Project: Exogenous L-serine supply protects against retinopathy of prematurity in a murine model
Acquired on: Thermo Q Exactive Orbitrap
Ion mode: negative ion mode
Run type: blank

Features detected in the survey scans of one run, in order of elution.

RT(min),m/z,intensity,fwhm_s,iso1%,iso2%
1.49,91.0131,1.5e4,28,-,-
1.49,69.8987,1.5e4,38,-,-
1.49,115.0751,1.4e4,7,-,-
1.49,197.9926,1.1e4,17,-,-
1.51,94.9626,3.5e4,40,-,-
1.51,327.1897,1.6e4,22,-,-
1.51,103.0388,1.3e4,20,-,-
1.51,118.9921,1.2e4,137,-,-
1.53,305.1258,1.2e4,17,-,-
1.53,159.0492,1.0e4,13,-,-
1.55,84.4583,2.6e4,9,-,-
1.55,144.0189,1.8e4,92,-,-
1.55,281.1147,1.8e4,48,-,-
1.55,167.0349,1.7e4,12,-,-
1.55,238.0723,1.7e4,36,-,-
1.55,293.1259,1.6e4,37,-,-
1.55,157.2722,1.5e4,150,-,-
1.55,73.0283,1.5e4,53,-,-
1.55,573.8140,1.4e4,8,-,-
1.55,125.0536,1.3e4,12,-,-
1.55,69.8729,1.3e4,15,-,-
1.55,86.1887,1.0e4,12,-,-
1.55,117.9274,1.0e4,9,-,-
1.58,182.0558,1.1e4,20,-,-
1.60,244.1192,2.4e4,12,-,-
1.60,78.3645,2.2e4,42,-,-
1.60,294.1101,1.9e4,84,-,-
1.60,178.9824,1.9e4,52,-,-
1.60,271.1303,1.7e4,12,-,-
1.60,153.0292,1.7e4,85,-,-
1.60,232.1192,1.6e4,43,-,-
1.60,227.0927,1.4e4,23,-,-
1.60,247.0939,1.4e4,26,-,-
1.60,309.1521,1.3e4,31,-,-
1.60,121.0030,1.1e4,17,-,-
1.62,313.1743,1.7e4,32,-,-
1.62,221.0295,1.3e4,20,-,-
1.65,396.8644,1.6e4,46,-,-
1.67,160.0866,2.6e4,110,-,-
1.67,214.8315,1.4e4,9,-,-
1.67,280.1306,1.4e4,16,-,-
1.67,221.1032,1.3e4,19,-,-
1.67,238.1088,1.2e4,21,-,-
1.67,682.9065,1.2e4,5,-,-
1.67,129.0318,1.1e4,29,-,-
1.69,267.2320,1.8e4,130,-,-
1.69,195.0875,1.4e4,92,-,-
1.69,276.0992,1.4e4,23,-,-
1.69,172.0867,1.3e4,16,-,-
1.69,242.1148,1.3e4,15,-,-
1.69,122.0474,1.2e4,15,-,-
1.71,299.1479,2.1e4,77,-,-
1.71,183.0102,1.5e4,40,-,-
1.71,215.0562,1.4e4,42,-,-
1.73,97.0031,2.1e4,57,-,-
1.73,573.8370,1.6e4,9,-,-
1.73,242.0786,1.5e4,20,-,-
1.73,134.0084,1.4e4,11,-,-
1.73,166.0972,1.4e4,19,-,-
1.73,97.0507,1.3e4,9,-,-
1.73,265.1197,1.2e4,9,-,-
1.73,162.0852,9.9e3,17,-,-
1.75,88.4661,2.0e4,44,-,-
1.75,96.0191,1.9e4,11,-,-
1.75,233.9231,1.8e4,35,-,-
1.75,115.5470,1.6e4,57,-,-
1.75,119.0389,1.5e4,20,-,-
1.75,150.9964,1.4e4,25,-,-
1.75,121.0282,1.4e4,12,-,-
1.75,471.1173,1.2e4,15,-,-
1.78,115.0500,2.7e4,36,-,-
1.78,182.0558,1.8e4,17,-,-
1.78,87.0439,1.6e4,38,-,-
1.78,184.0695,1.2e4,11,-,-
1.78,155.0448,1.2e4,8,-,-
1.78,261.1096,1.1e4,15,-,-
1.78,146.0476,1.0e4,8,-,-
1.78,244.0942,9.4e3,20,-,-
1.80,82.0479,1.4e4,16,-,-
1.80,193.1081,9.8e3,11,-,-
1.80,183.0510,8.7e3,13,-,-
1.82,279.1102,1.3e4,61,-,-
1.82,216.0515,1.0e4,16,-,-
1.84,256.9601,1.7e4,66,-,-
1.84,156.0303,1.7e4,9,-,-
1.89,83.0377,2.4e4,69,-,-
1.91,115.0751,1.5e4,7,-,-
1.91,283.1052,1.1e4,10,-,-
1.93,85.0031,2.2e4,10,-,-
1.93,134.9717,1.5e4,20,-,-
1.93,247.0939,1.5e4,10,-,-
1.93,108.0463,1.4e4,13,-,-
1.93,145.0392,1.3e4,9,-,-
1.93,280.1307,1.3e4,14,-,-
1.93,135.9437,1.3e4,43,-,-
1.93,260.1144,1.2e4,9,-,-
1.93,255.1579,1.1e4,10,-,-
1.93,290.1150,9.2e3,13,-,-
1.95,228.0992,1.9e4,81,-,-
1.95,109.0030,1.3e4,43,-,-
